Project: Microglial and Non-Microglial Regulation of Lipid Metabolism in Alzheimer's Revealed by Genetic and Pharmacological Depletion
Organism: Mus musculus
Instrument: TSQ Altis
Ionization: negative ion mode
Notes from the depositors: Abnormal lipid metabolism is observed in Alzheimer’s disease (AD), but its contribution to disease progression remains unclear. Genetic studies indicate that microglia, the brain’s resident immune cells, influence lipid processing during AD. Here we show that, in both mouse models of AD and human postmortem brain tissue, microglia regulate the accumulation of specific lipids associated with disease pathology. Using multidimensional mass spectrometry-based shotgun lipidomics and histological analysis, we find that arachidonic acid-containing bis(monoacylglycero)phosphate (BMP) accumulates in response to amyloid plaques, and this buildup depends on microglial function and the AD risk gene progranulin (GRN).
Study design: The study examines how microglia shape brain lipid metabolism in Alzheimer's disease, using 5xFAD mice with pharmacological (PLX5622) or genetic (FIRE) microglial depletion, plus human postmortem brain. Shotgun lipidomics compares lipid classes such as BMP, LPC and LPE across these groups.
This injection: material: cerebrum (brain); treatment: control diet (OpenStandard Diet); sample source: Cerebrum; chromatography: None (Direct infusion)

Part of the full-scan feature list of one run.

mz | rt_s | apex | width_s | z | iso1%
860.2 | 8 | 2.0e4 | 6 | - | -
897.3 | 8 | 1.8e4 | 7 | - | -
869.3 | 8 | 1.7e4 | 7 | - | -
923.5 | 8 | 1.2e4 | 5 | - | -
970.4 | 8 | 9.9e3 | 7 | - | -
704.9 | 9 | 1.7e4 | 4 | - | -
944.3 | 9 | 1.5e4 | 6 | - | -
871.7 | 9 | 1.3e4 | 6 | - | -
874.5 | 9 | 1.3e4 | 5 | - | -
962.4 | 9 | 1.3e4 | 9 | - | -
697.7 | 9 | 1.2e4 | 10 | - | -
609.0 | 9 | 1.2e4 | 8 | - | -
707.2 | 9 | 1.1e4 | 5 | - | -
977.8 | 9 | 7.8e3 | 3 | - | -
882.8 | 10 | 2.9e4 | 7 | - | -
939.6 | 10 | 2.3e4 | 13 | - | -
845.3 | 10 | 2.1e4 | 6 | - | -
895.6 | 10 | 1.9e4 | 4 | - | -
603.2 | 10 | 1.7e4 | 5 | - | -
900.5 | 10 | 1.6e4 | 10 | - | -
715.1 | 10 | 1.4e4 | 4 | - | -
629.1 | 10 | 1.4e4 | 10 | - | -
759.2 | 10 | 1.1e4 | 2 | - | -
637.0 | 10 | 1.1e4 | 7 | - | -
854.3 | 10 | 1.0e4 | 7 | - | -
956.0 | 10 | 6.0e3 | 4 | - | -
611.0 | 10 | 1.6e4 | 3 | 1 | 61
699.6 | 10 | 1.6e4 | 6 | - | -
935.3 | 10 | 1.5e4 | 6 | - | -
607.3 | 10 | 1.5e4 | 6 | - | -
696.8 | 10 | 1.2e4 | 8 | - | -
663.8 | 10 | 1.1e4 | 8 | - | -
658.0 | 10 | 8.3e3 | 7 | - | -
627.8 | 10 | 6.1e3 | 6 | - | -
632.2 | 10 | 6.0e3 | 6 | - | -
972.9 | 11 | 2.3e4 | 6 | - | -
765.0 | 11 | 2.0e4 | 9 | - | -
812.0 | 11 | 1.9e4 | 4 | - | -
918.6 | 11 | 1.5e4 | 4 | - | -
953.7 | 11 | 1.5e4 | 7 | - | -
963.2 | 11 | 1.4e4 | 8 | - | -
868.5 | 11 | 1.4e4 | 6 | - | -
948.4 | 11 | 1.2e4 | 5 | - | -
646.3 | 11 | 1.1e4 | 5 | - | -
989.0 | 11 | 8.7e3 | 6 | - | -
881.9 | 11 | 7.8e3 | 7 | - | -
935.8 | 12 | 1.8e4 | 6 | - | -
740.8 | 12 | 1.6e4 | 8 | - | -
650.0 | 12 | 1.4e4 | 10 | - | -
875.9 | 12 | 1.4e4 | 14 | - | -
801.1 | 12 | 1.2e4 | 5 | - | -
669.0 | 12 | 1.1e4 | 6 | - | -
643.1 | 12 | 1.1e4 | 5 | - | -
745.7 | 13 | 2.2e4 | 6 | - | -
939.3 | 13 | 1.8e4 | 8 | - | -
730.8 | 13 | 1.5e4 | 3 | - | -
681.0 | 13 | 1.5e4 | 9 | - | -
942.4 | 13 | 1.2e4 | 4 | - | -
757.9 | 13 | 1.0e4 | 6 | - | -
783.6 | 13 | 1.0e4 | 6 | - | -
737.5 | 14 | 2.3e4 | 3 | - | -
859.3 | 14 | 2.0e4 | 9 | - | -
894.3 | 14 | 2.0e4 | 8 | - | -
951.8 | 14 | 1.5e4 | 10 | - | -
713.3 | 14 | 1.4e4 | 7 | - | -
960.1 | 14 | 1.3e4 | 7 | - | -
831.8 | 14 | 1.2e4 | 7 | - | -
927.8 | 14 | 8.9e3 | 4 | - | -
621.7 | 14 | 8.8e3 | 2 | - | -
719.3 | 14 | 3.4e4 | 6 | - | -
809.2 | 14 | 2.2e4 | 4 | - | -
613.1 | 14 | 2.0e4 | 6 | - | -
966.5 | 14 | 1.9e4 | 6 | - | -
936.5 | 14 | 1.6e4 | 4 | - | -
640.2 | 14 | 1.3e4 | 10 | - | -
644.2 | 14 | 8.7e3 | 3 | - | -
909.3 | 15 | 2.2e4 | 7 | - | -
764.4 | 15 | 2.2e4 | 5 | - | -
971.1 | 15 | 2.0e4 | 3 | - | -
797.9 | 15 | 1.8e4 | 10 | - | -
997.7 | 15 | 1.5e4 | 6 | - | -
900.0 | 15 | 1.3e4 | 6 | - | -
925.9 | 15 | 8.4e3 | 6 | - | -
688.6 | 16 | 2.7e4 | 6 | - | -
935.0 | 16 | 2.6e4 | 10 | - | -
730.9 | 16 | 2.1e4 | 6 | - | -
936.9 | 16 | 1.9e4 | 13 | - | -
895.6 | 16 | 1.8e4 | 5 | - | -
925.2 | 16 | 1.6e4 | 7 | - | -
956.6 | 16 | 1.5e4 | 10 | - | -
879.8 | 16 | 1.5e4 | 6 | - | -
654.2 | 16 | 1.1e4 | 6 | - | -
697.8 | 16 | 1.1e4 | 5 | - | -
605.7 | 16 | 1.0e4 | 5 | - | -
943.8 | 16 | 9.2e3 | 5 | - | -
772.7 | 17 | 3.2e4 | 14 | - | -
907.6 | 17 | 2.7e4 | 6 | - | -
995.4 | 17 | 2.4e4 | 3 | - | -
866.9 | 17 | 2.3e4 | 9 | - | -
740.3 | 17 | 2.0e4 | 10 | - | -
737.0 | 17 | 1.8e4 | 4 | - | -
979.7 | 17 | 1.7e4 | 10 | - | -
863.2 | 18 | 4.1e4 | 4 | - | -
839.6 | 18 | 2.9e4 | 6 | - | -
828.0 | 18 | 2.6e4 | 3 | - | -
782.5 | 18 | 2.3e4 | 7 | - | -
901.9 | 18 | 2.1e4 | 10 | - | -
911.3 | 18 | 2.1e4 | 7 | - | -
802.3 | 18 | 2.0e4 | 5 | - | -
993.8 | 18 | 1.3e4 | 6 | - | -
706.6 | 18 | 1.2e4 | 6 | - | -
943.1 | 18 | 1.1e4 | 6 | - | -
969.1 | 18 | 3.7e4 | 7 | - | -
820.5 | 18 | 3.0e4 | 9 | - | -
992.2 | 18 | 2.5e4 | 6 | - | -
993.6 | 18 | 2.5e4 | 13 | - | -
962.6 | 18 | 2.4e4 | 14 | - | -
974.7 | 18 | 1.9e4 | 6 | - | -
873.2 | 18 | 1.8e4 | 10 | - | -
707.8 | 18 | 1.8e4 | 6 | - | -
656.7 | 18 | 1.5e4 | 6 | - | -
929.9 | 18 | 1.5e4 | 6 | - | -
974.2 | 18 | 1.5e4 | 12 | - | -
758.5 | 19 | 3.8e4 | 6 | - | -
700.4 | 19 | 3.6e4 | 6 | - | -
743.5 | 19 | 3.4e4 | 3 | - | -
906.6 | 19 | 3.2e4 | 13 | - | -
847.8 | 19 | 2.5e4 | 10 | - | -
954.5 | 19 | 2.1e4 | 9 | - | -
953.9 | 19 | 2.0e4 | 4 | - | -
998.8 | 19 | 1.9e4 | 15 | - | -
691.4 | 19 | 1.9e4 | 13 | - | -
922.2 | 19 | 1.8e4 | 6 | - | -
739.3 | 19 | 1.8e4 | 7 | - | -
980.7 | 19 | 1.8e4 | 10 | - | -
937.5 | 19 | 1.6e4 | 9 | - | -
968.3 | 19 | 1.6e4 | 6 | - | -
860.8 | 20 | 4.9e4 | 7 | - | -
822.3 | 20 | 3.5e4 | 7 | - | -
611.5 | 20 | 3.5e4 | 5 | - | -
759.2 | 20 | 3.3e4 | 8 | - | -
950.5 | 20 | 2.9e4 | 11 | - | -
815.7 | 20 | 2.7e4 | 5 | - | -
935.4 | 20 | 2.7e4 | 5 | - | -
941.8 | 20 | 2.6e4 | 6 | - | -
997.4 | 20 | 2.5e4 | 14 | - | -
697.2 | 20 | 2.5e4 | 5 | - | -
913.1 | 20 | 2.1e4 | 11 | - | -
989.4 | 20 | 2.1e4 | 8 | - | -
944.4 | 20 | 2.0e4 | 24 | - | -
926.4 | 20 | 1.9e4 | 12 | - | -
932.5 | 20 | 1.8e4 | 13 | - | -
634.9 | 20 | 1.1e4 | 6 | - | -
738.8 | 21 | 6.6e4 | 6 | - | -
617.4 | 21 | 3.3e4 | 14 | - | -
907.1 | 21 | 2.6e4 | 6 | - | -
990.5 | 21 | 2.3e4 | 8 | - | -
667.2 | 21 | 2.2e4 | 8 | - | -
917.6 | 21 | 2.1e4 | 6 | - | -
984.6 | 21 | 2.1e4 | 10 | - | -
927.4 | 21 | 1.9e4 | 10 | - | -
957.6 | 21 | 1.6e4 | 9 | 1 | 92
969.9 | 21 | 1.6e4 | 9 | - | -
616.4 | 21 | 1.6e4 | 7 | - | -
626.1 | 21 | 1.4e4 | 9 | - | -
624.7 | 21 | 7.6e3 | 8 | - | -
977.7 | 22 | 3.3e4 | 5 | 1 | 54
819.4 | 22 | 3.2e4 | 13 | - | -
703.4 | 22 | 3.1e4 | 7 | - | -
960.5 | 22 | 3.0e4 | 13 | - | -
987.4 | 22 | 2.9e4 | 8 | 1 | 70
641.6 | 22 | 2.7e4 | 7 | - | -
628.5 | 22 | 2.6e4 | 8 | - | -
671.3 | 22 | 2.4e4 | 11 | - | -
949.1 | 22 | 2.3e4 | 9 | - | -
983.3 | 22 | 2.3e4 | 10 | - | -
667.5 | 22 | 2.0e4 | 7 | - | -
973.3 | 22 | 2.0e4 | 5 | - | -
869.3 | 22 | 1.7e4 | 6 | - | -
972.4 | 22 | 1.5e4 | 10 | - | -
879.9 | 22 | 2.9e4 | 8 | - | -
627.4 | 22 | 2.8e4 | 10 | - | -
928.2 | 22 | 2.8e4 | 10 | - | -
683.2 | 22 | 2.5e4 | 6 | - | -
975.6 | 22 | 2.4e4 | 9 | - | -
903.7 | 22 | 2.3e4 | 5 | - | -
793.3 | 22 | 2.3e4 | 6 | - | -
670.5 | 22 | 2.2e4 | 25 | - | -
957.1 | 22 | 2.1e4 | 21 | - | -
630.3 | 22 | 1.7e4 | 8 | - | -
855.4 | 22 | 1.3e4 | 14 | - | -
930.2 | 23 | 3.6e4 | 6 | - | -
922.6 | 23 | 3.3e4 | 6 | 1 | 67
915.8 | 23 | 3.2e4 | 7 | - | -
830.9 | 23 | 3.0e4 | 10 | - | -
868.6 | 23 | 2.9e4 | 20 | - | -
986.7 | 23 | 2.9e4 | 17 | - | -
872.2 | 23 | 2.7e4 | 8 | - | -
646.1 | 23 | 2.5e4 | 5 | - | -
914.9 | 23 | 2.5e4 | 10 | - | -
991.5 | 23 | 2.5e4 | 17 | - | -
897.5 | 23 | 2.5e4 | 11 | - | -
953.1 | 23 | 2.4e4 | 12 | - | -
651.3 | 23 | 2.2e4 | 10 | - | -
965.6 | 23 | 2.2e4 | 13 | - | -
917.2 | 23 | 2.2e4 | 3 | - | -
714.3 | 23 | 2.1e4 | 7 | - | -
967.5 | 23 | 2.1e4 | 13 | - | -
892.5 | 24 | 5.4e4 | 9 | - | -
811.5 | 24 | 5.1e4 | 10 | - | -
989.9 | 24 | 3.2e4 | 4 | - | -
913.5 | 24 | 3.1e4 | 6 | 1 | 61
995.6 | 24 | 2.7e4 | 8 | 1 | 85
855.0 | 24 | 2.6e4 | 8 | - | -
897.2 | 24 | 2.4e4 | 10 | - | -
633.4 | 24 | 2.4e4 | 10 | - | -
900.5 | 24 | 2.4e4 | 7 | - | -
676.4 | 24 | 2.3e4 | 11 | - | -
670.3 | 24 | 2.2e4 | 6 | - | -
945.6 | 24 | 2.2e4 | 13 | - | -
705.1 | 24 | 2.0e4 | 9 | - | -
636.8 | 24 | 1.8e4 | 12 | - | -
678.5 | 25 | 5.7e5 | 17 | 1 | 46
618.4 | 25 | 3.4e4 | 6 | - | -
689.4 | 25 | 3.1e4 | 5 | - | -
649.3 | 25 | 2.9e4 | 13 | - | -
940.1 | 25 | 2.7e4 | 5 | - | -
622.4 | 25 | 2.6e4 | 12 | - | -
981.1 | 25 | 1.9e4 | 5 | 1 | 75
612.5 | 25 | 1.9e4 | 15 | - | -
983.7 | 25 | 1.9e4 | 6 | - | -
676.7 | 25 | 1.5e4 | 10 | - | -
707.4 | 26 | 4.3e4 | 6 | - | -
621.3 | 26 | 2.9e4 | 4 | - | -
942.5 | 26 | 2.9e4 | 3 | - | -
871.3 | 26 | 2.7e4 | 5 | - | -
660.4 | 26 | 2.4e4 | 22 | - | -
975.3 | 26 | 2.7e4 | 6 | - | -
931.9 | 26 | 2.7e4 | 4 | - | -
973.8 | 26 | 2.6e4 | 17 | - | -
628.4 | 26 | 2.2e4 | 4 | - | -
737.8 | 27 | 4.8e4 | 5 | - | -
604.4 | 27 | 3.3e4 | 6 | - | -
852.7 | 27 | 3.2e4 | 18 | - | -
896.2 | 27 | 2.5e4 | 11 | - | -
990.5 | 27 | 2.3e4 | 6 | - | -
625.4 | 27 | 2.1e4 | 10 | - | -
971.7 | 27 | 2.1e4 | 15 | - | -
900.1 | 27 | 1.8e4 | 7 | - | -
958.3 | 27 | 1.7e4 | 4 | - | -
994.8 | 27 | 1.7e4 | 13 | - | -
615.9 | 28 | 3.1e4 | 12 | - | -
934.5 | 28 | 2.9e4 | 6 | - | -
851.9 | 28 | 2.7e4 | 2 | - | -
903.4 | 28 | 1.9e4 | 15 | - | -
606.9 | 28 | 1.7e4 | 3 | - | -
986.1 | 28 | 1.4e4 | 6 | - | -
622.7 | 28 | 1.4e4 | 5 | - | -
607.9 | 29 | 2.0e4 | 5 | - | -
712.7 | 29 | 1.7e4 | 7 | - | -
876.9 | 30 | 3.8e4 | 14 | - | -
992.3 | 30 | 3.0e4 | 10 | - | -
920.6 | 30 | 2.9e4 | 10 | 1 | 66
912.6 | 30 | 2.8e4 | 10 | - | -
972.6 | 30 | 2.6e4 | 16 | - | -
936.4 | 30 | 2.1e4 | 13 | - | -
930.8 | 30 | 2.0e4 | 6 | - | -
665.8 | 30 | 1.8e4 | 11 | - | -
980.4 | 30 | 1.7e4 | 6 | - | -
933.0 | 31 | 2.9e4 | 9 | - | -
869.1 | 31 | 2.6e4 | 5 | - | -
917.6 | 31 | 2.5e4 | 18 | - | -
974.4 | 31 | 2.4e4 | 12 | - | -
976.7 | 31 | 2.1e4 | 13 | - | -
935.8 | 31 | 1.7e4 | 6 | - | -
946.2 | 31 | 3.7e4 | 3 | - | -
923.6 | 31 | 3.4e4 | 9 | 1 | 80
605.4 | 31 | 3.2e4 | 6 | - | -
824.0 | 31 | 3.1e4 | 6 | - | -
866.9 | 31 | 2.9e4 | 8 | - | -
954.6 | 31 | 2.8e4 | 11 | - | -
630.5 | 31 | 2.7e4 | 7 | - | -
873.0 | 31 | 2.6e4 | 5 | - | -
956.6 | 31 | 2.6e4 | 9 | 1 | 71
898.0 | 31 | 2.5e4 | 6 | 1 | 80
705.5 | 31 | 2.4e4 | 14 | - | -
929.0 | 31 | 2.2e4 | 10 | - | -
927.5 | 31 | 1.9e4 | 10 | - | -
859.6 | 32 | 3.9e4 | 16 | - | -
602.3 | 32 | 3.2e4 | 29 | - | -
967.7 | 32 | 2.8e4 | 4 | - | -
983.4 | 32 | 2.2e4 | 5 | - | -
952.0 | 32 | 1.7e4 | 7 | - | -
693.5 | 33 | 9.5e4 | 21 | - | -
760.6 | 33 | 7.7e4 | 14 | - | -
710.5 | 33 | 4.1e4 | 15 | - | -
907.7 | 33 | 3.9e4 | 26 | - | -
854.5 | 33 | 3.6e4 | 11 | - | -
741.5 | 33 | 3.4e4 | 20 | - | -
963.2 | 33 | 2.6e4 | 23 | - | -
943.4 | 33 | 2.1e4 | 5 | - | -
934.1 | 33 | 1.4e4 | 18 | - | -
681.4 | 34 | 3.1e4 | 14 | - | -
932.5 | 34 | 2.7e4 | 16 | - | -
989.0 | 34 | 2.5e4 | 10 | - | -
915.5 | 34 | 2.5e4 | 5 | - | -
668.8 | 34 | 2.1e4 | 14 | - | -
971.5 | 34 | 2.0e4 | 10 | - | -
662.2 | 34 | 1.5e4 | 6 | - | -
833.6 | 35 | 2.5e5 | 9 | - | -
668.4 | 35 | 3.0e4 | 6 | - | -
715.7 | 35 | 2.9e4 | 6 | - | -
652.3 | 35 | 2.5e4 | 9 | - | -
929.6 | 35 | 2.2e4 | 34 | - | -
997.0 | 35 | 1.9e4 | 10 | - | -
935.1 | 35 | 1.9e4 | 6 | - | -
872.3 | 35 | 1.8e4 | 4 | - | -
624.1 | 35 | 1.6e4 | 3 | - | -
784.5 | 35 | 5.6e4 | 18 | - | -
782.8 | 35 | 5.4e4 | 11 | - | -
856.6 | 35 | 4.7e4 | 7 | - | -
950.3 | 35 | 3.8e4 | 7 | - | -
707.5 | 35 | 3.7e4 | 7 | - | -
683.3 | 35 | 3.4e4 | 8 | - | -
998.3 | 35 | 2.9e4 | 7 | - | -
924.6 | 35 | 2.8e4 | 7 | - | -
868.2 | 35 | 2.7e4 | 7 | - | -
945.5 | 35 | 2.6e4 | 6 | - | -
654.2 | 35 | 2.5e4 | 5 | - | -
705.9 | 35 | 2.4e4 | 9 | - | -
958.8 | 35 | 2.4e4 | 8 | 1 | 81
902.8 | 35 | 2.3e4 | 22 | - | -
951.7 | 35 | 2.3e4 | 8 | 1 | 95
651.3 | 35 | 2.1e4 | 11 | - | -
920.2 | 35 | 2.0e4 | 5 | - | -
603.8 | 35 | 1.7e4 | 4 | - | -
997.6 | 35 | 1.7e4 | 10 | - | -
774.6 | 36 | 9.8e5 | 7 | - | -
767.6 | 36 | 4.3e5 | 6 | - | -
762.6 | 36 | 3.9e5 | 6 | - | -
966.9 | 36 | 3.5e4 | 6 | - | -
961.8 | 36 | 2.7e4 | 10 | - | -
965.5 | 36 | 2.6e4 | 6 | - | -
870.2 | 36 | 2.3e4 | 6 | - | -
738.3 | 37 | 8.9e4 | 7 | - | -
781.6 | 37 | 5.4e4 | 28 | - | -
907.4 | 37 | 3.1e4 | 6 | - | -
740.0 | 37 | 2.9e4 | 6 | - | -
921.0 | 37 | 2.8e4 | 15 | 1 | 80
651.5 | 37 | 2.7e4 | 12 | - | -
975.8 | 37 | 2.6e4 | 21 | - | -
940.4 | 37 | 2.5e4 | 9 | - | -
956.0 | 37 | 2.4e4 | 8 | 1 | 65
876.4 | 38 | 3.2e4 | 14 | - | -
962.5 | 38 | 2.8e4 | 22 | - | -
622.8 | 38 | 2.6e4 | 2 | - | -
968.5 | 38 | 2.5e4 | 7 | - | -
906.1 | 39 | 3.1e4 | 6 | - | -
985.5 | 39 | 2.6e4 | 10 | - | -
933.5 | 39 | 2.4e4 | 15 | - | -
959.4 | 39 | 1.9e4 | 16 | - | -
785.6 | 39 | 4.9e4 | 10 | - | -
706.8 | 39 | 3.2e4 | 5 | - | -
926.7 | 39 | 2.8e4 | 14 | - | -
670.5 | 39 | 2.6e4 | 4 | - | -
616.4 | 39 | 2.4e4 | 17 | - | -
842.6 | 40 | 1.8e5 | 3 | - | -
742.6 | 40 | 1.6e5 | 14 | - | -
845.7 | 40 | 7.5e4 | 24 | - | -
725.3 | 40 | 7.3e4 | 6 | - | -
844.0 | 40 | 4.8e4 | 9 | - | -
731.5 | 40 | 4.0e4 | 4 | - | -
895.6 | 40 | 3.3e4 | 19 | - | -
951.4 | 40 | 3.0e4 | 15 | - | -
979.4 | 40 | 3.0e4 | 11 | 1 | 69
627.4 | 40 | 2.9e4 | 25 | - | -
652.6 | 40 | 2.9e4 | 9 | - | -
982.8 | 40 | 2.4e4 | 9 | - | -
626.6 | 40 | 2.0e4 | 18 | - | -
937.9 | 40 | 2.0e4 | 12 | - | -
973.4 | 40 | 2.0e4 | 15 | - | -
992.8 | 40 | 1.9e4 | 18 | - | -
761.5 | 41 | 5.6e4 | 32 | - | -
899.0 | 41 | 3.0e4 | 3 | 1 | 82
931.6 | 41 | 2.6e4 | 15 | - | -
940.9 | 41 | 2.4e4 | 11 | 1 | 72
640.4 | 41 | 2.3e4 | 18 | - | -
969.4 | 41 | 2.3e4 | 11 | - | -
969.9 | 41 | 2.0e4 | 12 | - | -
870.6 | 42 | 4.1e4 | 14 | 1 | 69
646.1 | 42 | 4.0e4 | 7 | - | -
963.8 | 42 | 3.0e4 | 10 | - | -
996.1 | 42 | 2.5e4 | 7 | - | -
971.7 | 42 | 1.9e4 | 14 | - | -
601.4 | 43 | 4.5e4 | 14 | - | -
661.3 | 43 | 4.0e4 | 5 | - | -
872.6 | 43 | 3.8e4 | 4 | - | -
992.3 | 43 | 2.9e4 | 10 | 1 | 56
960.1 | 43 | 2.4e4 | 5 | - | -
989.8 | 43 | 2.0e4 | 15 | - | -
